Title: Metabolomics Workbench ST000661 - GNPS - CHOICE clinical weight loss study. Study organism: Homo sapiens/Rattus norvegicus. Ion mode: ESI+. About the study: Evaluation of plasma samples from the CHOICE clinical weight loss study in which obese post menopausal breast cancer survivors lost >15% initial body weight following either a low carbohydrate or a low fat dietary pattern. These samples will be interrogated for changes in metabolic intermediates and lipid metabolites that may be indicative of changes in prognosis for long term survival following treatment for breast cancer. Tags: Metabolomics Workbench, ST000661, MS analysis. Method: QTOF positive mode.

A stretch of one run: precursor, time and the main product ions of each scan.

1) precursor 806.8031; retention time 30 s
data = [(332.8949, 406), (414.8979, 320), (425.1425, 648), (512.8741, 356), (512.8901, 415), (528.8530, 482), (610.8488, 999), (708.6999, 628), (708.8952, 349), (806.7968, 903)]

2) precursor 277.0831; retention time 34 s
data = [(130.0649, 83), (185.1397, 75), (189.0904, 176), (217.1168, 296), (226.0955, 261), (231.1381, 319), (241.1178, 255), (259.1342, 74), (259.1467, 88), (277.0851, 999)]

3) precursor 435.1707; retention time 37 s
data = [(59.0651, 49), (117.0103, 106), (147.0206, 89), (159.0196, 42), (165.0309, 205), (183.0408, 245), (229.0024, 599), (376.2586, 342), (379.1060, 166), (435.1686, 999)]

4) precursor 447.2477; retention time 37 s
data = [(59.0660, 151), (165.0296, 94), (195.0528, 51), (306.9849, 255), (368.9944, 105), (369.0248, 70), (405.9380, 110), (405.9511, 73), (429.0131, 599), (447.2417, 999)]

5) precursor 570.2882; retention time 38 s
data = [(116.9686, 126), (195.0358, 999), (570.2863, 692)]

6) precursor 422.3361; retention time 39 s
data = [(303.1894, 52), (376.2595, 105), (377.2617, 999)]

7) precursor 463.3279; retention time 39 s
data = [(88.0774, 103), (195.0375, 47), (269.1458, 68), (376.2372, 48), (376.2581, 764), (376.2928, 65), (377.2641, 49), (407.1034, 168), (444.9994, 53), (463.3250, 999)]

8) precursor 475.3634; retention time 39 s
data = [(59.0641, 53), (59.0738, 33), (100.1134, 100), (119.0832, 36), (376.2610, 777), (377.2623, 52), (415.2075, 152), (416.2180, 93), (475.3624, 999)]

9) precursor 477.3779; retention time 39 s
data = [(102.0920, 42), (102.1308, 468), (287.0522, 47), (300.2032, 60), (302.1862, 60), (375.0740, 94), (376.2594, 508), (378.2677, 40), (417.1592, 42), (477.3733, 999)]

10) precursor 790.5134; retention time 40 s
data = [(414.2153, 999), (415.2186, 961)]

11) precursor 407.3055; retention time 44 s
data = [(209.1275, 91), (275.1753, 187), (292.2039, 114), (293.1852, 150), (302.1864, 127), (307.2027, 58), (334.1204, 51), (376.2588, 474), (390.2744, 999), (407.3023, 227)]

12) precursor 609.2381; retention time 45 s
data = [(116.9706, 92), (195.0359, 999), (415.2049, 33), (415.2321, 78), (592.2340, 119), (609.2404, 443)]

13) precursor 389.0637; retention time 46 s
data = [(116.9684, 293), (134.9786, 46), (195.0360, 999), (371.0535, 176), (389.0638, 44)]

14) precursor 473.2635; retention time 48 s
data = [(59.0649, 354), (116.9687, 51), (195.0366, 173), (279.0936, 98), (306.8827, 18), (348.9699, 28), (390.9637, 33), (390.9874, 15), (412.9804, 15), (473.2618, 999)]

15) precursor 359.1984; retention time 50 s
data = [(256.9650, 185), (257.9657, 129), (298.1987, 52), (298.9876, 52), (299.2000, 61), (312.9996, 47), (341.1799, 157), (341.2113, 388), (342.0986, 89), (359.2000, 999)]

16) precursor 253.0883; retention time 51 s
data = [(59.0648, 410), (88.9395, 31), (116.9687, 785), (134.9774, 52), (195.0359, 999), (253.0875, 117)]

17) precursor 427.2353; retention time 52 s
data = [(59.0637, 492), (195.0282, 54), (195.0391, 18), (232.9915, 352), (427.2322, 999)]

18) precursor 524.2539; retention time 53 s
data = [(331.1310, 129), (377.0933, 58), (387.1920, 65), (395.1016, 146), (433.1552, 75), (451.1640, 999), (507.2229, 71), (524.2534, 95)]

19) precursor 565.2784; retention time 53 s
data = [(59.0639, 79), (116.9698, 28), (195.0358, 159), (310.9974, 48), (329.0092, 117), (353.0436, 32), (371.0541, 653), (509.2166, 162), (565.2803, 999)]

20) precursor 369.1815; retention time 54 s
data = [(57.0728, 40), (83.0514, 133), (119.0479, 117), (121.0702, 105), (129.0716, 58), (175.0152, 51), (193.0861, 76), (257.0549, 104), (313.1193, 999), (369.1833, 829)]

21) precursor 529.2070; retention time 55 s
data = [(195.0373, 32), (409.1771, 163), (473.1466, 999), (529.2102, 354)]

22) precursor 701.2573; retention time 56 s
data = [(116.9687, 60), (195.0359, 604), (451.1644, 87), (645.1901, 151), (701.2543, 999)]

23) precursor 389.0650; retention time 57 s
data = [(116.9689, 348), (134.9790, 47), (195.0363, 999), (371.0556, 166), (389.0632, 58)]

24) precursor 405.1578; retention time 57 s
data = [(55.0575, 61), (116.9715, 60), (119.0266, 53), (175.0141, 212), (195.0349, 233), (227.0468, 62), (293.0327, 257), (304.1556, 52), (349.0971, 999), (405.1589, 681)]

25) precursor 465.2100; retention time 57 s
data = [(59.0659, 194), (59.0733, 97), (175.0256, 134), (195.0344, 141), (284.8728, 43), (293.0326, 253), (349.0968, 418), (349.1252, 141), (405.1590, 747), (465.2057, 999)]

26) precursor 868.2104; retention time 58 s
data = [(570.1688, 140), (614.1597, 999), (674.1821, 101), (808.1864, 711), (868.2073, 794)]

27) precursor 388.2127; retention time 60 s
data = [(163.0786, 98), (175.0170, 182), (194.0474, 94), (195.0347, 101), (196.0488, 54), (231.0835, 44), (259.0714, 46), (315.1343, 592), (371.1973, 999), (388.2131, 607)]

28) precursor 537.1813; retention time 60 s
data = [(116.9693, 144), (195.0370, 999), (369.0491, 33), (537.1804, 561)]

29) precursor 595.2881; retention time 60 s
data = [(59.0629, 52), (59.0698, 10), (195.0329, 46), (401.1928, 293), (481.1663, 14), (534.9404, 31), (535.1133, 61), (539.2131, 61), (539.2344, 15), (595.2904, 999)]

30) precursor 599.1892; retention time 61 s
data = [(134.9815, 36), (195.0375, 999), (391.0131, 121)]

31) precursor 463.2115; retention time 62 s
data = [(59.0639, 131), (59.0732, 69), (165.0258, 42), (195.0349, 171), (257.0321, 26), (381.1173, 32), (403.1151, 33), (463.2109, 999)]

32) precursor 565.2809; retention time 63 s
data = [(116.9688, 42), (195.0364, 284), (268.9502, 38), (310.9958, 82), (329.0073, 156), (353.0496, 37), (371.0533, 999), (565.2811, 155)]

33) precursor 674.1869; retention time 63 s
data = [(195.0363, 64), (441.9761, 182), (498.1481, 91), (559.1429, 459), (570.1747, 73), (614.1574, 999), (617.9863, 51), (618.0073, 76), (636.0300, 77)]

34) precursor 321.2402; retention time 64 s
data = [(195.0349, 39), (199.1401, 19), (238.1544, 21), (238.1740, 10), (239.1263, 26), (260.9777, 16), (280.1556, 11), (303.2354, 102), (303.2729, 12), (321.2410, 999)]

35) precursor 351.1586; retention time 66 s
data = [(133.0286, 89), (193.0662, 674), (195.0364, 121), (221.0916, 121), (231.0777, 83), (232.9874, 124), (233.0598, 271), (259.0740, 170), (259.1055, 87), (277.0852, 999)]

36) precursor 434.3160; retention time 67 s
data = [(59.0620, 641), (116.9669, 97), (195.0359, 999), (240.1775, 139), (287.0920, 303), (311.1920, 631), (312.9201, 158), (393.1848, 532), (417.1604, 305)]

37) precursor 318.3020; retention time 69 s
data = [(97.1018, 14), (149.0188, 17), (149.0269, 34), (168.0852, 36), (181.0795, 38), (216.9504, 14), (256.2632, 262), (277.0288, 31), (283.2677, 110), (318.2989, 999)]

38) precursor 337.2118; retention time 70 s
data = [(59.0636, 999), (59.0720, 152), (109.1147, 64), (147.1173, 111), (198.9332, 86), (216.9467, 314), (225.0721, 46), (277.0276, 355), (279.0933, 483), (319.1972, 54)]

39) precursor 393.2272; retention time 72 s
data = [(115.0782, 94), (149.0234, 637), (167.0318, 136), (195.0336, 81), (199.1420, 106), (292.1973, 85), (302.1848, 116), (341.1333, 62), (376.2561, 999), (393.2230, 347)]

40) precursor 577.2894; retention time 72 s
data = [(59.0634, 93), (81.0853, 9), (104.1117, 21), (146.9837, 12), (184.0747, 27), (519.3232, 92), (577.2858, 999)]

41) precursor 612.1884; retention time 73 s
data = [(223.0501, 37), (271.2074, 121), (279.1151, 61), (335.1781, 387), (483.0302, 40), (531.2463, 211), (539.0914, 355), (595.1547, 999), (595.1866, 268), (612.1892, 890)]

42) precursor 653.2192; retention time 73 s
data = [(59.0637, 138), (104.1089, 23), (184.0699, 45), (653.2211, 999)]

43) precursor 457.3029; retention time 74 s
data = [(59.0631, 290), (59.0749, 250), (232.9814, 38), (256.9657, 158), (346.0141, 46), (457.2974, 999)]

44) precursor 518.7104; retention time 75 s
data = [(104.1077, 90), (184.0748, 999), (185.0869, 120), (500.3263, 197)]

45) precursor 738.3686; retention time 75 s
data = [(184.0731, 128), (526.3280, 43), (544.3399, 999), (738.3670, 148)]

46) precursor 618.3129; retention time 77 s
data = [(104.1087, 50), (319.1931, 48), (439.1935, 27), (455.1873, 48), (502.2579, 64), (526.2534, 16), (558.2902, 167), (582.2792, 18), (616.3201, 21), (618.3040, 999)]

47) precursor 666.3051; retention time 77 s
data = [(104.1076, 44), (367.1959, 152), (367.2247, 22), (503.1824, 85), (547.2200, 46), (550.2620, 123), (563.7884, 16), (584.2985, 32), (606.2900, 375), (666.3045, 999)]

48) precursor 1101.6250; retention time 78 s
data = [(499.2201, 13), (520.3391, 5), (523.2230, 15), (526.3306, 9), (544.3383, 46), (558.2942, 119), (582.2934, 122), (1087.6689, 71), (1098.1671, 7), (1101.6263, 999)]

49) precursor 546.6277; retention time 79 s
data = [(86.0996, 49), (104.1091, 236), (105.1125, 94), (125.0009, 75), (184.0744, 999), (185.0772, 425), (186.0789, 285), (528.3356, 563), (544.6228, 70)]

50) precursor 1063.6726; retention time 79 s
data = [(184.0742, 18), (502.3283, 10), (520.3400, 106), (526.3300, 9), (544.3397, 111), (623.4366, 10), (647.4385, 9), (1060.2911, 20), (1063.6697, 999)]

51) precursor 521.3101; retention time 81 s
data = [(86.0995, 44), (104.1091, 230), (105.1124, 60), (125.0009, 74), (184.0746, 999), (185.0771, 290), (338.2780, 39), (503.3336, 415), (519.6954, 48)]

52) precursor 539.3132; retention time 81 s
data = [(104.1094, 95), (240.0982, 39), (319.1968, 66), (337.2755, 39), (455.1837, 90), (502.2598, 48), (502.3290, 152), (509.7778, 80), (537.6194, 33), (539.3113, 999)]

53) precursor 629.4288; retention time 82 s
data = [(71.0805, 10), (86.0990, 161), (437.2899, 17), (532.3339, 13), (558.3369, 26), (558.3483, 13), (558.3644, 72), (571.3552, 33), (627.4481, 14), (629.4299, 999)]

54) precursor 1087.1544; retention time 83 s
data = [(526.3319, 7), (542.3254, 27), (544.3409, 26), (566.3228, 25), (567.3247, 9), (1063.6633, 15), (1064.6847, 10), (1083.6992, 11), (1085.6475, 34), (1087.1577, 999)]

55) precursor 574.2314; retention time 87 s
data = [(135.0236, 28), (176.0113, 140), (184.0719, 73), (204.0427, 110), (228.0455, 29), (290.0808, 28), (323.1806, 21), (368.0650, 162), (572.4016, 17), (574.2307, 999)]

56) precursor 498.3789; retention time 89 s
data = [(125.0007, 49), (184.0739, 999), (185.0765, 494), (186.0787, 337), (480.3344, 60)]

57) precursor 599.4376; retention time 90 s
data = [(104.1080, 155), (184.0788, 9), (273.1782, 14), (477.8730, 8), (515.3146, 24), (515.3594, 11), (518.3188, 14), (539.2765, 16), (569.2977, 8), (599.4406, 999)]

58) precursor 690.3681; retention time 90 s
data = [(184.0739, 351), (496.3404, 999), (690.3691, 170)]

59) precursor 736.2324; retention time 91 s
data = [(116.9684, 104), (184.0732, 31), (195.0365, 999), (483.2381, 39), (676.1857, 55), (736.2384, 576)]

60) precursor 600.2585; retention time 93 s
data = [(59.0645, 194), (104.1064, 118), (313.2802, 73), (437.2072, 164), (459.2498, 266), (497.2133, 111), (518.3204, 999), (600.2610, 938)]
